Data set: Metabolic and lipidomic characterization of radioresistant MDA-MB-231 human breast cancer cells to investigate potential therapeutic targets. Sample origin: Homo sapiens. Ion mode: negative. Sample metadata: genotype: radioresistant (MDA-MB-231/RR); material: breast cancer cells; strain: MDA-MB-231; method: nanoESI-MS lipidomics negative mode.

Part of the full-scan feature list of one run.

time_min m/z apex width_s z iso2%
1.40 605.8 3.2e3 4 - -
1.40 656.0 3.1e3 11 - -
1.40 845.4 3.1e3 3 - -
1.40 591.5 3.1e3 2 - -
1.40 595.2 7.1e3 11 - -
1.40 632.9 4.4e3 10 - -
1.40 804.4 4.2e3 2 - -
1.40 631.5 4.0e3 3 - -
1.40 591.6 3.4e3 2 - -
1.40 766.8 3.0e3 1 1 -
1.40 611.2 7.3e3 6 - -
1.40 582.2 6.1e3 5 - -
1.40 790.3 5.4e3 7 - -
1.40 557.0 5.3e3 4 - -
1.40 819.4 4.6e3 4 - -
1.40 534.0 4.2e3 5 - -
1.40 618.2 4.1e3 4 - -
1.40 1067.2 4.0e3 9 - -
1.40 589.7 3.6e3 3 - -
1.40 764.5 3.5e3 7 - -
1.40 627.1 3.3e3 10 - -
1.40 1030.7 3.3e3 11 - -
1.40 1041.0 3.2e3 4 - -
1.40 716.6 3.1e3 4 - -
1.40 792.7 3.1e3 3 - -
1.40 536.3 7.5e3 11 - -
1.40 612.0 7.3e3 17 - -
1.40 579.1 5.3e3 3 - -
1.40 809.8 4.5e3 5 - -
1.40 762.5 4.3e3 2 1 -
1.40 816.4 3.6e3 3 - -
1.40 1043.9 3.2e3 5 - -
1.41 784.7 4.4e3 5 - -
1.41 810.2 4.4e3 5 - -
1.41 1062.2 3.8e3 17 - -
1.41 792.5 3.6e3 7 - -
1.41 605.1 3.5e3 6 - -
1.41 1095.3 3.1e3 3 - -
1.41 593.3 4.7e3 3 - -
1.41 552.1 4.4e3 10 - -
